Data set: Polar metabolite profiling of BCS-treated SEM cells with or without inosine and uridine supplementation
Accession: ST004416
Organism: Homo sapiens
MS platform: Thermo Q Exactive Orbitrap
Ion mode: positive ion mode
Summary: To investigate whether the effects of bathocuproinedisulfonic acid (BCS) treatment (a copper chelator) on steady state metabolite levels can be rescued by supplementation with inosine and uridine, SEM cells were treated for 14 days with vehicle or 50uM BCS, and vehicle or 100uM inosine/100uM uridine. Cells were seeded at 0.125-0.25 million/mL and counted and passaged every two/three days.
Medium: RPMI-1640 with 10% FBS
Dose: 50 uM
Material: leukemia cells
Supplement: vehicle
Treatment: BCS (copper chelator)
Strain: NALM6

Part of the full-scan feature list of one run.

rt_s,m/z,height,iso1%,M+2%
760,161.128,8.5e5,9,-
760,988.765,2.7e5,-,-
760,331.029,2.5e5,-,-
760,160.097,5.4e4,-,-
761,371.021,6.9e5,15,-
761,621.943,7.3e4,-,-
761,348.055,6.7e4,-,-
762,386.995,1.2e5,-,-
762,933.944,8.0e4,-,-
763,933.779,9.6e4,-,-
763,256.100,6.1e4,-,-
763,172.982,5.6e4,-,-
765,144.102,3.2e5,-,-
766,393.004,1.1e5,-,-
766,988.293,5.8e4,-,-
769,618.197,1.1e5,-,-
769,706.224,5.4e4,-,-
771,712.362,7.2e4,-,-
771,175.144,5.9e4,-,-
771,390.958,5.6e4,-,-
771,227.212,5.3e4,-,-
772,988.352,5.3e4,-,-
774,933.666,6.6e4,-,-
775,234.982,1.0e5,-,-
775,343.027,5.4e4,-,-
778,338.071,9.3e4,-,-
779,706.367,5.5e4,-,-
780,377.011,7.6e4,-,-
780,779.700,6.5e4,-,-
781,339.055,2.4e5,-,-
783,203.103,7.5e4,-,-
784,361.037,5.1e5,11,-
784,240.050,5.9e4,-,-
784,232.093,5.3e4,-,-
785,347.071,6.9e5,14,-
785,828.757,5.4e4,-,-
786,304.066,7.1e5,13,-
786,194.045,1.7e5,-,-
786,258.060,1.2e5,-,-
787,246.181,1.0e6,13,-
787,665.127,7.4e5,24,7
787,380.129,2.7e5,-,-
787,276.071,2.6e5,-,-
787,286.055,2.2e5,-,-
787,555.146,1.9e5,-,-
787,441.134,1.7e5,-,-
787,367.134,1.5e5,-,-
787,212.055,1.1e5,-,-
787,369.053,1.0e5,-,-
787,362.029,9.9e4,-,-
787,464.007,9.5e4,-,-
789,366.040,2.1e5,-,-
789,715.060,8.3e4,-,-
790,714.641,2.7e5,-,-
790,714.808,1.7e5,-,-
790,419.081,1.2e5,-,-
790,425.139,9.2e4,-,-
790,659.901,7.2e4,-,-
790,388.022,6.0e4,-,-
792,933.778,8.5e4,-,-
792,618.197,6.4e4,-,-
792,459.074,5.6e4,-,-
792,659.669,5.4e4,-,-
793,659.824,8.7e4,-,-
793,468.182,5.4e4,-,-
795,712.077,7.5e4,-,-
796,714.975,1.1e5,-,-
796,659.747,7.3e4,-,-
797,714.558,2.2e5,71,-
797,714.391,1.0e5,-,-
797,250.051,5.7e4,-,-
798,779.425,1.1e5,-,-
799,779.517,1.3e5,-,-
801,714.475,1.3e5,-,-
801,712.219,8.6e4,-,-
802,129.102,3.0e5,-,-
802,169.095,1.9e5,-,-
803,90.095,1.4e5,-,-
803,136.100,1.4e5,-,-
803,857.268,6.2e4,-,-
804,84.081,2.8e5,-,-
804,191.077,1.3e5,-,-
804,779.700,1.0e5,-,-
804,154.130,7.1e4,-,-
804,779.883,5.8e4,-,-
805,154.124,2.4e5,-,-
805,177.109,1.4e5,-,-
805,199.091,7.8e4,-,-
805,153.091,5.8e4,-,-
805,659.979,5.2e4,-,-
807,706.080,7.2e4,-,-
808,714.725,2.8e5,-,-
808,137.116,1.2e5,-,-
808,118.089,9.3e4,-,-
808,266.172,5.9e4,-,-
808,89.107,5.7e4,-,-
809,857.569,8.0e4,-,-
810,175.119,1.0e6,-,-
810,715.059,6.3e4,-,-
816,779.608,9.8e4,-,-
817,119.085,2.0e5,-,-
819,214.032,5.4e4,-,-
823,70.065,2.9e5,-,-
823,371.021,2.3e5,-,-
823,281.029,7.5e4,-,-
823,386.995,5.6e4,-,-
825,366.066,6.2e5,15,-
825,349.039,1.7e5,-,-
825,828.757,8.2e4,-,-
827,393.003,8.1e4,-,-
827,712.077,7.7e4,-,-
827,766.774,6.0e4,-,-
827,86.096,5.3e4,-,-
827,401.032,5.2e4,-,-
828,175.108,2.4e5,-,-
828,270.148,2.4e5,-,-
828,175.103,1.7e5,-,-
828,830.587,5.7e4,-,-
828,506.257,5.2e4,-,-
829,706.081,8.2e4,-,-
829,189.196,5.9e4,-,-
830,175.180,5.3e5,-,-
830,175.091,9.8e4,-,-
830,712.007,9.2e4,-,-
830,618.198,6.8e4,-,-
830,227.175,5.8e4,-,-
832,175.110,7.7e5,-,-
832,175.056,5.4e5,-,-
832,828.255,2.6e5,-,-
832,709.647,2.4e5,-,-
832,458.307,7.6e4,-,-
832,680.479,7.4e4,-,-
832,393.290,6.7e4,-,-
833,710.649,1.8e5,-,-
833,428.036,8.8e4,-,-
833,199.169,5.9e4,-,-
833,621.945,5.6e4,-,-
833,241.065,5.5e4,-,-
833,239.066,5.3e4,-,-
834,74.023,1.4e5,-,-
834,295.068,1.3e5,-,-
834,384.295,6.8e4,-,-
834,328.109,6.4e4,-,-
834,274.274,5.5e4,-,-
835,70.065,8.8e5,-,-
835,129.139,4.4e5,11,-
835,184.130,3.3e5,-,-
835,157.108,2.9e5,-,-
835,828.424,1.7e5,-,-
835,179.090,1.4e5,-,-
835,159.096,1.2e5,-,-
835,322.295,5.8e4,-,-
836,157.170,2.7e5,-,-
836,73.063,1.6e5,-,-
836,714.810,1.5e5,-,-
836,87.079,1.3e5,-,-
836,131.129,1.0e5,-,-
836,560.109,8.0e4,-,-
836,371.315,6.7e4,-,-
836,367.093,6.1e4,-,-
836,659.748,5.7e4,-,-
836,163.050,5.6e4,-,-
837,712.220,1.2e5,-,-
837,367.005,5.6e4,-,-
839,129.138,4.8e5,10,-
839,175.134,2.4e5,-,-
839,371.212,2.2e5,-,-
839,75.075,1.1e5,-,-
839,712.362,1.0e5,-,-
839,827.754,8.9e4,-,-
839,229.091,6.6e4,-,-
839,339.032,5.8e4,-,-
839,113.071,5.2e4,-,-
840,184.124,8.2e5,-,-
840,70.065,8.2e5,-,-
840,175.057,6.3e5,-,-
840,386.206,3.0e5,-,-
840,621.569,1.9e5,-,-
840,188.176,1.7e5,-,-
840,621.693,1.5e5,-,-
840,147.168,1.4e5,-,-
840,349.230,1.4e5,-,-
840,219.109,1.3e5,-,-
840,177.126,1.3e5,-,-
840,187.131,1.2e5,-,-
840,213.075,1.2e5,-,-
840,203.223,9.6e4,-,-
840,617.824,7.4e4,-,-
840,117.113,6.4e4,-,-
840,381.220,6.1e4,-,-
841,219.083,4.5e5,-,-
841,119.085,2.0e5,-,-
841,207.109,1.7e5,-,-
841,175.143,1.6e5,-,-
841,238.114,1.4e5,-,-
841,160.181,1.4e5,-,-
841,393.194,9.2e4,-,-
841,112.112,8.1e4,-,-
841,570.457,8.0e4,-,-
841,122.084,6.0e4,-,-
841,368.264,5.9e4,-,-
841,191.164,5.8e4,-,-
842,138.105,1.7e5,-,-
842,167.104,1.6e5,-,-
842,235.056,9.8e4,-,-
842,114.102,6.1e4,-,-
842,308.279,6.0e4,-,-
842,390.958,5.7e4,-,-
843,218.186,2.1e5,-,-
843,185.136,1.7e5,-,-
843,175.104,1.5e5,-,-
843,438.220,7.6e4,-,-
843,710.935,6.3e4,-,-
843,415.176,5.7e4,-,-
843,237.081,5.5e4,-,-
843,159.157,5.5e4,-,-
845,175.131,2.6e5,-,-
845,175.138,1.2e5,-,-
846,118.089,1.2e5,-,-
846,317.050,1.1e5,-,-
846,118.089,1.0e5,-,-
846,186.134,5.2e4,-,-
847,253.096,1.8e5,-,-
847,714.559,1.5e5,-,-
847,185.119,1.4e5,-,-
847,185.193,7.0e4,-,-
847,272.185,6.5e4,-,-
847,294.115,5.2e4,-,-
848,175.055,3.7e5,-,-
848,400.305,5.6e4,-,-
849,621.318,2.9e5,-,-
849,175.096,1.0e5,-,-
849,175.143,6.6e4,-,-
849,539.993,6.1e4,-,-
851,828.592,1.3e5,-,-
851,621.819,7.3e4,-,-
851,136.076,5.5e4,-,-
852,175.112,6.5e5,-,-
854,175.182,3.0e5,-,-
855,712.077,9.2e4,-,-
855,185.120,7.9e4,-,-
856,175.098,6.5e4,-,-
856,432.279,5.3e4,-,-
859,993.705,7.1e4,-,-
859,993.904,6.1e4,-,-
860,175.179,2.0e5,-,-
861,189.135,4.9e5,-,-
861,618.072,8.4e4,-,-
861,827.753,7.4e4,-,-
861,350.326,7.2e4,-,-
862,175.134,9.1e4,-,-
862,526.104,8.9e4,-,-
864,119.085,2.0e5,-,-
871,712.219,7.4e4,-,-
873,371.315,5.8e4,-,-
874,175.182,1.2e5,-,-
878,175.113,1.9e5,-,-
880,101.071,6.3e5,4,-
880,621.818,6.4e4,-,-
882,712.076,7.3e4,-,-
888,371.017,5.6e4,-,-
889,618.198,8.4e4,-,-
889,712.219,5.9e4,-,-
895,712.362,5.2e4,-,-
898,993.907,5.4e4,-,-
904,456.938,1.7e5,-,-
906,430.000,6.3e5,14,9
906,160.076,1.7e5,-,-
907,118.090,7.4e4,-,-
908,434.956,2.9e5,19,-
908,450.930,2.3e5,18,19
908,621.066,9.1e4,-,-
909,147.076,1.8e5,-,-
912,617.947,7.8e4,-,-
912,554.904,6.3e4,-,-
913,618.198,6.2e4,-,-
915,710.649,5.6e4,-,-
916,166.071,9.4e4,-,-
920,705.939,5.8e4,-,-
924,329.145,1.0e5,-,-
927,236.124,1.3e5,-,-
927,233.077,6.8e4,-,-
931,134.056,2.2e5,-,-
931,206.113,1.1e5,-,-
932,120.065,6.1e5,-,-
932,116.045,2.0e5,-,-
932,621.067,7.4e4,-,-
933,706.081,5.8e4,-,-
934,210.185,5.2e4,-,-
936,144.066,7.1e4,-,-
936,152.057,5.6e4,-,-
937,798.997,1.5e5,38,25
937,232.093,9.0e4,-,-
937,138.076,7.2e4,-,-
942,104.071,5.0e5,-,-
942,160.060,5.6e4,-,-
942,294.115,5.2e4,-,-
943,710.648,5.7e4,-,-
943,618.323,5.5e4,-,-
945,712.076,5.6e4,-,-
948,119.082,6.8e4,-,-
949,618.198,9.6e4,-,-
953,706.081,5.7e4,-,-
955,322.910,5.7e4,-,-
956,89.071,6.4e4,-,-
959,244.023,5.3e4,-,-
961,100.087,1.5e5,-,-
967,162.087,1.4e5,-,-
967,230.027,5.6e4,-,-
968,618.072,9.3e4,-,-
968,144.077,7.9e4,-,-
968,993.505,5.6e4,-,-
973,223.130,7.0e4,-,-
974,224.979,6.9e4,-,-
976,177.106,7.7e4,-,-
976,621.818,5.2e4,-,-
977,712.077,6.7e4,-,-
977,311.944,5.5e4,-,-
978,118.090,6.2e4,-,-
980,396.915,5.3e4,-,-
984,119.085,2.2e5,-,-
989,146.092,5.8e4,-,-
989,827.754,5.3e4,-,-
991,421.000,6.1e4,-,-
994,400.887,5.2e4,-,-
995,365.105,8.3e4,-,-
995,180.894,7.2e4,-,-
995,618.198,5.6e4,-,-
996,165.106,6.3e4,-,-
1003,351.937,8.8e4,-,-
1005,163.071,7.6e5,-,-
1008,375.937,7.9e4,-,-
1011,269.060,6.5e4,-,-
1011,167.091,5.9e4,-,-
1011,274.994,5.2e4,-,-
1012,119.085,2.0e5,-,-
1020,452.880,5.9e4,-,-
1024,119.085,1.7e5,-,-
